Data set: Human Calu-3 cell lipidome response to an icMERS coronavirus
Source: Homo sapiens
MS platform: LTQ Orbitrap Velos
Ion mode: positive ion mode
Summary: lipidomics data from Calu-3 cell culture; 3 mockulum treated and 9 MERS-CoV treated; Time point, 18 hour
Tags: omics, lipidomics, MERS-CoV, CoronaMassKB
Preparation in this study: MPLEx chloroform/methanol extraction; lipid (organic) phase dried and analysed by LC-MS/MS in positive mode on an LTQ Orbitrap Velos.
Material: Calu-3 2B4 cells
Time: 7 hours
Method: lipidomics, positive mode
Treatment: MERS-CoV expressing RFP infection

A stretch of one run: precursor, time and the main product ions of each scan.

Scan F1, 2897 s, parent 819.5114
819.511  999; 463.219  152; 481.229  123; 176.992  11; 537.257  8; 124.937  7
184.073  7

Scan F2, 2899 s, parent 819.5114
463.209  999; 464.259  93; 481.289  84; 801.566  82

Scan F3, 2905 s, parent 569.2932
457.168  999; 401.106  179; 513.231  148

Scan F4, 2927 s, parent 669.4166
611.541  999; 652.478  657; 651.754  418; 295.211  289; 609.852  263; 523.778  257
283.223  217; 545.790  209; 266.218  203; 634.745  197; 624.583  192; 350.270  165
606.495  165; 527.294  160; 237.176  156; 398.438  138; 515.571  135; 311.363  128
641.489  122; 469.548  118; 575.609  108; 567.538  107

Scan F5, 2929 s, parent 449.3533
291.105  999; 290.135  943; 141.052  712; 289.190  505; 142.087  465; 431.414  393
85.064  235; 309.198  219; 148.952  181; 308.183  170; 99.113  153; 100.069  151
143.066  139; 150.011  110; 86.073  92; 150.977  76; 383.317  71; 307.212  63
389.450  47; 165.129  46; 432.390  44

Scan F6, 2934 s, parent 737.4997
184.073  999; 185.077  118; 639.419  86; 187.241  61; 390.344  60; 227.883  57
702.379  55; 206.253  54; 117.879  52; 160.965  47

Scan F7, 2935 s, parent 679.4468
511.260  999; 184.073  649; 439.203  541; 493.250  314; 455.197  258; 495.265  248
567.323  200; 383.140  165; 549.312  122; 437.188  110; 185.077  105; 605.375  61

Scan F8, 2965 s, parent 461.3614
289.065  999; 303.168  895; 141.028  695; 155.061  638; 99.032  370; 307.128  317
85.076  287; 321.168  279; 113.011  89; 148.916  68; 83.064  40

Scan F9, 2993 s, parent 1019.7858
759.562  999; 1002.039  526; 789.704  265; 1002.678  223; 918.364  215; 669.673  209
600.858  190; 833.764  190; 961.950  183; 628.625  176; 976.191  174; 645.193  172
737.786  138; 849.906  134; 785.845  118; 443.355  117; 935.209  115; 663.544  113
498.499  110; 787.844  95; 986.028  93; 755.450  82

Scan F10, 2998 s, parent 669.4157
611.484  999; 651.667  456; 652.626  134; 413.474  68; 271.085  52; 489.557  47
627.621  46; 264.236  41; 625.656  40

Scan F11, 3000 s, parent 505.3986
487.543  999; 447.338  150; 497.070  142; 362.442  70; 469.406  69; 281.058  57
421.519  56; 417.365  54; 445.438  53; 459.520  52; 351.295  44

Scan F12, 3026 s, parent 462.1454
342.018  999; 360.029  634; 149.045  344; 341.018  343; 359.028  248; 147.066  102
150.043  94; 325.988  83; 226.045  72; 222.884  45; 109.101  44; 98.010  43
412.354  43; 129.943  41; 364.964  41

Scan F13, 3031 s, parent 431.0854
343.010  999; 341.027  157; 342.015  145; 361.005  120; 320.930  43; 343.992  42

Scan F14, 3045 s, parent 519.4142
501.530  999; 461.429  322; 459.278  183; 502.563  172; 503.364  143; 474.358  119
421.469  86; 387.880  81; 513.420  67; 484.107  59; 191.143  50; 255.112  45
379.064  44; 253.116  44; 433.522  44; 257.902  43; 462.224  42; 429.344  42
491.506  40; 460.407  40

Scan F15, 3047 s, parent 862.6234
844.736  999; 520.664  455; 538.604  115; 677.676  113; 651.692  45

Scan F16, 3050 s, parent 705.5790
184.073  999; 185.077  257; 186.077  100

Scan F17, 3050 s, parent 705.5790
184.003  999; 185.004  281; 687.726  108; 186.013  83; 686.627  51

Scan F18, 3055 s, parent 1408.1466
704.646  999; 703.695  971; 887.673  840; 886.683  600; 705.611  144; 888.676  141
718.667  43

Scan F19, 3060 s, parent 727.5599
668.489  999; 544.496  897; 543.494  322; 667.484  193; 727.562  160; 542.489  139
146.982  113

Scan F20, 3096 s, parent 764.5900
623.607  999; 706.639  733; 579.634  192; 184.056  127; 666.580  72

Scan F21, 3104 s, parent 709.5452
184.073  999; 185.077  343; 186.078  240

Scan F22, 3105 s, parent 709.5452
183.998  999; 184.972  347; 185.968  214

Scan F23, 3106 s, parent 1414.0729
707.567  999; 706.647  901; 708.542  166; 721.611  159; 720.612  132; 890.650  68
889.625  51

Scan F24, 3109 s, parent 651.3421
634.235  999; 295.243  716; 321.981  365; 277.313  90; 632.778  47; 341.350  45

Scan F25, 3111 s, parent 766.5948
184.073  999; 146.982  328; 583.469  186; 561.486  134; 625.510  97; 185.077  90
340.292  69; 95.085  44; 125.000  43; 339.289  42

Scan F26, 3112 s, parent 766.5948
625.557  999; 707.523  481; 708.620  135; 624.577  128; 583.528  88; 623.547  86
183.981  59

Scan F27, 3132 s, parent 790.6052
732.675  999; 605.653  517; 184.028  107; 731.704  87; 649.643  83; 692.613  79
604.723  43

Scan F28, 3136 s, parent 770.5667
184.019  999; 711.553  516; 646.645  414

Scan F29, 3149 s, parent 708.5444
184.073  999; 185.077  283; 186.077  152

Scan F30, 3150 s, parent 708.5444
184.009  999; 184.997  283; 185.985  124

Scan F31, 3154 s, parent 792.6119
734.691  999; 733.678  307; 184.108  119; 593.609  65; 607.745  56; 694.622  41
651.658  40

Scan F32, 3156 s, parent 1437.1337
732.657  999; 915.701  996; 705.664  675; 746.678  93

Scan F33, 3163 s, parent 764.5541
183.973  999; 623.538  142; 524.446  115; 706.669  59

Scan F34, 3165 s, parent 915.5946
184.073  999; 371.294  491; 341.305  413; 315.268  356; 655.566  324; 297.257  169
389.303  59; 203.179  49; 145.101  47; 217.195  47; 331.263  47; 333.277  46

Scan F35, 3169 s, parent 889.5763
283.019  999; 284.022  301; 607.557  223; 285.023  170; 606.553  82; 605.549  45
184.073  42

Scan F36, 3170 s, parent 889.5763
282.977  999; 629.621  797; 607.644  404; 284.038  401; 284.984  184; 628.690  148
606.734  122; 605.500  96; 871.816  92; 627.757  74; 706.776  60; 647.656  42

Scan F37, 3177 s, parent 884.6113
824.695  999; 661.580  512; 765.703  446; 690.714  437; 630.440  432; 476.570  418
504.527  383; 825.947  382; 605.764  382; 638.367  333; 579.601  321; 602.298  305
688.515  279; 868.592  231; 554.459  217; 412.440  214; 262.004  209; 321.251  203
273.082  202; 356.343  193; 629.542  191; 867.681  188

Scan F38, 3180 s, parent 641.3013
624.256  999; 267.206  578; 340.017  262; 623.239  125; 249.271  47; 621.946  46

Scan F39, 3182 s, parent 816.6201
631.704  999; 758.700  283; 184.025  237; 630.754  224; 605.745  203; 757.686  131
718.621  131; 629.746  131; 675.809  85; 799.842  80; 798.811  51

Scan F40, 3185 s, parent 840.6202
655.680  999; 782.776  770; 654.785  168; 699.728  152; 653.693  114; 781.647  97
629.721  67; 656.336  51; 822.762  49; 641.573  48

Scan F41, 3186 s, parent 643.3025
626.235  999; 267.277  338; 342.153  135; 268.242  89; 624.734  62; 340.113  58
341.146  41

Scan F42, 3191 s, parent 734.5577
184.010  999; 184.983  280; 185.995  105; 350.249  66

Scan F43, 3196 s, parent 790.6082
649.569  999; 605.622  299; 732.618  266; 183.977  180; 591.600  82; 730.565  78
731.650  58; 692.505  43

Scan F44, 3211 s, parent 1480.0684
184.073  999; 185.075  131; 125.001  102; 1187.120  70; 1095.091  65; 487.382  65
226.910  64; 313.738  62; 656.586  60; 190.795  59; 750.212  58; 573.156  57
362.359  56; 182.076  56; 684.032  55; 881.430  54; 202.923  53; 278.745  53
198.033  52; 394.328  52

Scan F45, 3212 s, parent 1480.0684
760.597  999; 759.786  724; 721.750  502; 722.725  456; 761.645  221; 773.776  199
720.758  130; 758.723  117; 735.709  110; 723.595  100; 882.890  93; 774.861  83
748.621  82; 736.688  81; 905.266  63; 1062.955  63; 747.938  59; 932.879  56
906.705  56; 808.945  45; 931.782  41

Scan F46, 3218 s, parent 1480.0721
184.073  999; 125.000  142; 185.076  104

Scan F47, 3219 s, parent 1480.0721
759.645  999; 721.625  869; 720.656  655; 758.694  627; 760.615  537; 722.639  288
735.735  168; 734.699  124; 1421.039  116; 773.692  105; 943.792  76; 774.671  73
736.651  71; 772.774  54; 720.044  49; 942.748  48; 733.786  47; 905.718  43

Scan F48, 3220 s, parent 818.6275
633.703  999; 183.979  538; 759.601  429; 760.745  365; 607.580  363; 800.753  332
649.559  251; 720.673  247; 677.415  181; 635.717  131; 758.929  93; 631.628  93
605.714  92; 801.645  84; 606.721  80; 775.137  74; 341.382  64; 787.740  48
478.511  45

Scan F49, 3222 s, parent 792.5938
651.563  999; 607.609  590; 183.975  462; 650.587  385; 606.640  137; 649.616  98
605.638  86

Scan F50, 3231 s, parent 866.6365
808.746  999; 681.667  461; 655.822  237; 807.541  198; 848.879  177; 781.737  175
683.602  110; 667.731  57

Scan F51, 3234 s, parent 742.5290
184.073  999; 146.982  279; 601.509  159; 559.468  157; 537.487  149; 314.277  87
313.273  66; 683.461  47; 315.280  45

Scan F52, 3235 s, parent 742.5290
601.608  999; 683.532  502; 600.685  154; 184.020  104; 599.658  93; 559.541  55

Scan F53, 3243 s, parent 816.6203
631.634  999; 605.601  244; 675.580  111; 758.649  106; 757.534  105; 718.566  90
630.669  61; 183.993  51

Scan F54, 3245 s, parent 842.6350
657.702  999; 184.064  360; 784.768  290; 656.756  210; 655.698  192; 783.730  113
782.821  72

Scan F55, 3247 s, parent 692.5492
183.978  999; 184.983  279; 185.962  98

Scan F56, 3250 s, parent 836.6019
651.679  999; 184.040  510; 185.018  113; 749.634  72; 754.720  43; 186.002  42

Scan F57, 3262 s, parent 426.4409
408.409  999; 409.353  589; 372.441  170; 367.336  143; 380.964  131; 269.244  123
391.338  121; 366.056  102; 253.177  89; 364.359  82; 390.312  78; 155.155  69
239.264  65; 360.372  61; 340.422  59; 369.316  55; 295.323  54; 350.341  53
183.064  53; 124.065  52; 351.323  46

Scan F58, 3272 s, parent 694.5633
184.073  999; 185.077  266; 186.077  104

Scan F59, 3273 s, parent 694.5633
184.020  999; 185.008  290; 186.001  132

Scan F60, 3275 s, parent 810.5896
183.930  999; 184.943  186; 751.545  107; 629.693  94; 750.551  85; 625.538  81
630.664  58; 647.680  53; 627.601  47

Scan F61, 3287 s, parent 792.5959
651.649  999; 184.051  729; 607.688  269; 606.681  70

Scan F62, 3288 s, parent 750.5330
365.248  999; 364.279  799; 366.235  474; 386.264  389; 732.570  341; 387.255  270
385.271  193; 731.599  82; 183.986  59

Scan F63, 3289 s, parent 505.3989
487.514  999; 488.350  287; 407.374  250; 496.823  212; 497.559  130; 447.473  124
281.186  90; 449.223  90; 387.382  87; 427.459  70; 249.261  64; 295.309  60
445.504  53; 459.468  49; 470.431  48; 464.549  48; 221.268  45; 151.093  43
